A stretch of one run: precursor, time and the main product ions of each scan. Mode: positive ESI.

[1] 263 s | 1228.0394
strong (>30%): 943.9884 958.6895
medium (5-30%): 294.9478 371.8747 409.9392 425.1940 452.1235 501.8423 537.4064 627.0443 638.8311 646.2371 668.9738 752.7150 754.9773 845.5894 858.0900 872.9801 888.8822 909.5978 944.1525 944.2442 945.0215 963.9162 964.6393 984.5964 984.9525 992.5688

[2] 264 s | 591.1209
strong (>30%): 166.0860 177.1145 285.0792 307.0610 309.0759 310.0669 310.1054 347.1597 370.8847 422.1620 455.1369 485.9016 579.3160
medium (5-30%): 181.0201 273.0888 295.9529 308.0515 339.0090 344.7867 347.9686 349.1837 358.8865 368.8713 387.0365 387.3890 401.1213 494.9813 534.9817

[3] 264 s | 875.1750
strong (>30%): 307.0593
medium (5-30%): 133.9860 134.9484 212.1496 286.0836 301.9444 307.9607 308.0637 325.0713 329.0388 381.0223 412.8291 419.8261 448.8154 462.8290 468.9033 469.9727 501.2267 509.0413 513.0862 558.1525 580.7492 590.1591 610.8326 752.9545 763.2897 830.0229 863.7068

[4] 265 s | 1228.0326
strong (>30%): 227.1169 256.8658 307.0603 308.0481 325.0258 325.0652 463.0433 590.8654 593.1219 594.0530 653.7311 682.3048 714.4604 740.3269 772.5557 943.9833 944.9792 984.9517 1037.0674 1210.3080
medium (5-30%): 330.0289 537.9091 591.9495 603.9315 607.7770 758.8535 872.9500 908.2889

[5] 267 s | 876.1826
strong (>30%): 307.0554 308.0675 714.0562
medium (5-30%): 123.1072 156.9530 171.0057 240.8582 285.0747 306.1507 309.0632 325.0613 326.0672 342.8752 397.6609 445.0791 446.7729 455.0607 455.1002 470.1541 483.1870 484.9371 485.2088 486.1842 515.8582 524.2002 605.1255 625.0618 637.2771

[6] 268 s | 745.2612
strong (>30%): 461.2094 462.2094
medium (5-30%): 122.0627 145.9714 146.0632 147.0574 148.0976 173.0850 189.1021 191.1212 202.1077 211.0900 230.0960 232.1212 243.1028 244.1155 272.0900 286.0904 404.0926 457.9736 461.8962 462.2856 463.2181 464.2078 483.1845 493.1809 512.1176 726.9792

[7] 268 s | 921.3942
strong (>30%): 461.2076 462.2132
medium (5-30%): 319.9434 321.9330 342.9323 453.9554 463.2148 483.1893 484.1996 545.9638 657.9719 677.9805 678.9806 789.9949
weak (<5%): 189.1073 233.1311 277.2455 307.2731 330.9660 402.9012 431.9429 454.9420 456.6797 462.2616 563.9723 625.9976 679.9809 687.0961

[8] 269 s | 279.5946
strong (>30%): 95.0882 145.0447 154.0542 159.0796 175.0847 188.0522 189.0990 197.0411 205.0868 205.1723 231.0087 231.0329 231.1116 246.0629 247.0849 257.0508 259.1420 265.0546 275.0296
medium (5-30%): 173.9673 188.0877 220.2646 243.1121 275.0626

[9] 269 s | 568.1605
strong (>30%): 137.0723 253.1345 254.0949 273.1350 285.0739 483.1949 484.1925 491.0616 523.1162
medium (5-30%): 102.0546 209.0764 211.0851 280.1129 312.8700 318.0629 331.1000 368.0462 391.1313 461.2078 462.2065 483.1286 483.2949 485.1903 499.1659 501.1912 517.1564 523.1572 552.1315

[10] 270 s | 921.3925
strong (>30%): 461.2083 462.2099
medium (5-30%): 189.0989 463.2130 483.1875 484.1970 565.9640 677.9716 789.9913 790.9895
weak (<5%): 104.9440 146.0556 191.1160 229.9222 321.9592 330.9670 332.0023 395.1407 411.9458 450.0898 453.9384 459.4461 461.2884 545.9675 657.9868 675.9821 679.9984 916.3021

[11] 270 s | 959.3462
strong (>30%): 499.1645
medium (5-30%): 211.0784 261.3123 278.9016 298.9741 365.6979 387.2402 409.8340 442.7643 476.7148 478.6680 480.6949 482.4376 483.1881 484.1915 484.2043 491.1056 497.1934 499.3081 500.1644 502.1606 517.0024 610.1099 731.7522 740.7384 833.0419 910.8639 924.1992

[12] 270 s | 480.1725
strong (>30%): 189.1035 211.0843
medium (5-30%): 109.0572 146.0596 147.0652 148.0757 154.0443 168.0455 170.1582 172.0744 173.0846 191.1147 213.1037 229.1072 234.1350 248.1058 250.0815 252.8781 254.1048 255.1103 264.0445 286.0927 353.1297 366.1378 426.0148 430.0956 460.1867 461.1942

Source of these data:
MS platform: maXis
Run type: standard
Material: natural product library compound MLS001162685
Method: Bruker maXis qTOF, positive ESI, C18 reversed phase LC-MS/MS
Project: NIH Natural Products Library
Accession: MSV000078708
